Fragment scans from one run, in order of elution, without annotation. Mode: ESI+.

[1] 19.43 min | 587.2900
(177.118,0.08) | (235.105,0.16) | (253.075,0.06) | (255.157,0.09) | (261.241,0.17) | (279.186,0.06) | (305.233,1.00) | (315.214,0.06) | (349.258,0.21) | (359.133,0.10) | (403.241,0.06) | (447.193,0.57) | (499.300,0.20) | (543.382,0.18)

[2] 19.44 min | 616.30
(229.005,0.07) | (371.263,1.00) | (415.293,0.11) | (416.221,0.13) | (431.087,0.25) | (598.361,0.09)

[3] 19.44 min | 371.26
(132.938,1.00) | (175.042,0.09) | (177.106,0.95) | (195.039,0.04) | (221.170,0.24) | (239.086,0.06) | (265.094,0.27) | (283.221,0.52) | (309.074,0.05) | (327.193,0.39) | (353.182,0.16)

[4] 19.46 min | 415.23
(131.052,0.05) | (132.967,1.00) | (175.067,0.07) | (176.985,0.73) | (220.988,0.49) | (223.211,0.04) | (239.128,0.13) | (265.150,0.29) | (283.091,0.10) | (309.154,0.32) | (327.276,0.59) | (353.084,0.05) | (371.300,0.39) | (397.222,0.15)

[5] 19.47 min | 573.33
(173.172,0.05) | (174.976,0.06) | (177.106,0.10) | (209.155,0.06) | (235.169,0.15) | (247.243,0.16) | (255.240,0.11) | (291.268,1.00) | (317.308,0.07) | (335.149,0.15) | (359.302,0.11) | (447.172,0.53) | (485.272,0.16) | (529.263,0.20)

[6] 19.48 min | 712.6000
(439.284,0.35) | (496.249,0.39) | (498.492,0.59) | (523.334,0.33) | (573.031,0.31) | (574.064,0.34) | (641.578,0.43) | (656.666,0.37) | (693.315,0.51) | (694.488,1.00) | (695.595,0.98) | (696.633,0.39) | (699.239,0.40) | (702.005,0.77)

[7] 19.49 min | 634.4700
(491.238,0.16) | (615.259,0.04) | (617.319,1.00) | (618.424,0.10)

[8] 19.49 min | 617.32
(177.121,0.10) | (209.030,0.08) | (265.038,0.07) | (291.278,0.33) | (297.006,0.08) | (299.267,0.10) | (335.182,0.23) | (403.300,0.10) | (423.322,0.07) | (447.264,0.09) | (491.281,1.00) | (511.457,0.11) | (529.284,0.07) | (573.240,0.17)

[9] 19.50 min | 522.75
(244.237,0.04) | (270.267,1.00) | (271.289,0.14) | (315.263,0.17) | (327.041,0.05) | (353.095,0.06) | (491.353,0.04) | (505.494,0.09) | (507.099,0.04)

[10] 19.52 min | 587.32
(177.128,0.08) | (221.107,0.09) | (235.125,0.12) | (255.058,0.10) | (261.198,0.16) | (264.999,0.06) | (305.277,1.00) | (323.121,0.06) | (331.202,0.07) | (349.221,0.23) | (359.279,0.12) | (447.286,0.50) | (499.296,0.17) | (543.360,0.15)

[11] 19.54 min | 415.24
(132.987,1.00) | (175.060,0.05) | (177.023,0.73) | (221.025,0.35) | (239.272,0.06) | (265.060,0.27) | (283.222,0.11) | (309.186,0.27) | (327.143,0.46) | (353.022,0.05) | (371.274,0.42) | (397.167,0.13)

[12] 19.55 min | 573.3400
(177.085,0.10) | (221.065,0.09) | (235.081,0.13) | (247.167,0.14) | (255.143,0.13) | (291.181,1.00) | (317.195,0.08) | (323.241,0.07) | (335.238,0.22) | (359.227,0.11) | (403.117,0.08) | (447.296,0.47) | (485.258,0.17) | (529.302,0.16)

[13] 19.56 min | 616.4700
(228.793,0.09) | (371.218,1.00) | (372.288,0.04) | (415.248,0.09) | (416.263,0.15) | (431.164,0.25) | (598.422,0.09) | (599.283,0.04)

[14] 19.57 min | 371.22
(133.025,1.00) | (177.083,0.68) | (221.088,0.22) | (265.049,0.22) | (283.102,0.27) | (309.175,0.04) | (327.222,0.29) | (353.127,0.09)

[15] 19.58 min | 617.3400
(177.063,0.11) | (209.116,0.11) | (221.119,0.10) | (291.204,0.54) | (299.275,0.10) | (335.169,0.22) | (385.273,0.12) | (403.258,0.09) | (423.259,0.09) | (447.300,0.07) | (491.288,1.00) | (511.421,0.10) | (529.209,0.15) | (573.329,0.14)

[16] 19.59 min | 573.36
(177.037,0.11) | (235.149,0.16) | (247.277,0.12) | (255.145,0.12) | (291.202,1.00) | (317.185,0.10) | (323.100,0.08) | (335.194,0.30) | (359.167,0.08) | (379.142,0.08) | (447.253,0.54) | (485.330,0.18) | (529.272,0.21) | (555.319,0.11)

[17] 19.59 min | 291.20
(85.033,0.09) | (147.064,0.52) | (165.018,0.25) | (177.019,0.05) | (247.271,1.00)

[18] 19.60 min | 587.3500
(165.063,0.06) | (177.057,0.08) | (235.124,0.15) | (255.164,0.09) | (261.235,0.15) | (265.152,0.08) | (305.295,1.00) | (331.187,0.10) | (349.229,0.21) | (359.157,0.12) | (393.122,0.06) | (447.267,0.57) | (499.317,0.17) | (543.340,0.16)

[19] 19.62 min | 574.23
(177.055,0.11) | (235.040,0.11) | (236.161,0.11) | (248.236,0.12) | (255.181,0.09) | (291.240,0.53) | (292.273,1.00) | (335.160,0.09) | (336.219,0.25) | (360.306,0.10) | (447.259,0.26) | (448.329,0.53) | (486.369,0.21) | (530.260,0.29)

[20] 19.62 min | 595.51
(199.050,0.05) | (243.134,0.13) | (271.117,0.08) | (287.246,0.08) | (303.176,0.05) | (331.204,0.26) | (347.178,0.11) | (375.275,0.13) | (469.291,0.64) | (470.407,0.16) | (509.328,1.00) | (510.295,0.22) | (523.417,0.06) | (577.273,0.19)

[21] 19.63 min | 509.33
(154.945,0.17) | (183.194,0.20) | (199.023,0.31) | (215.142,0.49) | (227.188,0.25) | (243.040,0.37) | (259.055,0.17) | (271.326,0.23) | (287.183,0.25) | (331.278,1.00) | (347.284,0.31) | (349.164,0.51) | (375.363,0.23) | (376.283,0.17)

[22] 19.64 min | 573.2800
(177.061,0.10) | (221.096,0.07) | (235.135,0.15) | (247.254,0.10) | (255.065,0.10) | (291.227,1.00) | (317.233,0.06) | (323.164,0.07) | (335.241,0.18) | (359.275,0.10) | (403.248,0.06) | (447.180,0.54) | (485.320,0.15) | (529.320,0.14)

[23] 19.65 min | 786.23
(267.323,0.11) | (311.259,0.11) | (321.257,0.10) | (333.246,0.58) | (349.176,0.13) | (537.286,0.12) | (589.552,0.12) | (607.539,1.00) | (645.604,0.11) | (701.447,0.14) | (767.240,0.32) | (769.553,0.23) | (775.934,0.13) | (777.060,0.10)

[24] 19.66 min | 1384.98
(907.302,0.47) | (908.567,0.42) | (1104.866,0.52) | (1106.332,0.54) | (1220.759,0.46) | (1236.043,0.52) | (1263.352,0.47) | (1274.216,0.43) | (1327.070,0.72) | (1337.638,0.44) | (1352.274,0.42) | (1357.791,0.45) | (1365.989,0.63) | (1367.278,1.00)

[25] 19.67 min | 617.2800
(177.112,0.08) | (221.106,0.08) | (291.328,0.79) | (299.193,0.09) | (309.124,0.13) | (335.234,0.26) | (361.340,0.10) | (403.102,0.08) | (423.281,0.09) | (447.227,0.13) | (491.255,1.00) | (511.420,0.12) | (529.357,0.25) | (573.464,0.17)

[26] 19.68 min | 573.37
(177.097,0.11) | (235.091,0.11) | (247.261,0.11) | (255.160,0.11) | (265.058,0.06) | (291.307,1.00) | (317.309,0.10) | (323.250,0.08) | (335.237,0.23) | (359.253,0.10) | (447.247,0.49) | (485.249,0.18) | (529.341,0.18) | (555.392,0.09)

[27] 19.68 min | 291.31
(84.975,0.11) | (147.090,0.25) | (163.137,0.04) | (165.057,0.14) | (247.139,1.00)

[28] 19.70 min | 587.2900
(177.100,0.11) | (221.126,0.09) | (235.183,0.17) | (255.178,0.09) | (261.235,0.15) | (305.268,1.00) | (315.153,0.08) | (331.307,0.09) | (349.188,0.26) | (359.248,0.15) | (403.309,0.07) | (447.195,0.63) | (499.422,0.14) | (543.298,0.19)

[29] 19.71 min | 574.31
(177.152,0.11) | (191.088,0.08) | (235.079,0.09) | (248.309,0.11) | (255.144,0.09) | (291.257,0.66) | (292.240,1.00) | (335.116,0.11) | (336.261,0.23) | (360.198,0.10) | (447.232,0.20) | (448.256,0.46) | (486.372,0.24) | (530.265,0.25)

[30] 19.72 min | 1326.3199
(1029.588,0.32) | (1046.594,0.60) | (1164.588,0.41) | (1186.025,0.47) | (1264.779,0.39) | (1272.658,0.47) | (1288.971,0.65) | (1290.190,0.32) | (1291.166,0.32) | (1292.884,0.62) | (1294.234,0.39) | (1300.575,0.73) | (1307.032,1.00) | (1307.904,0.71)

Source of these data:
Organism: Pelagomonas sp.
MS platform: LTQ XL
Preparation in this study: Total lipid extracts of phytoplankton cultures analysed by LC-MS on an LTQ XL in positive ion mode.
Study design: Total lipid extracts of five marine eukaryotic phytoplankton cultures were profiled by intact polar lipid mass spectrometry in positive mode. The design compares lipid profiles across different phytoplankton species, with one Pelagomonas culture grown without iron.
This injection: medium: iron-free medium; strain: CCMP1756; method: LTQ XL, positive mode; extract: total lipid extract
Project: Eukaryotic marine phytoplankton cultures total lipid extracts positive mode
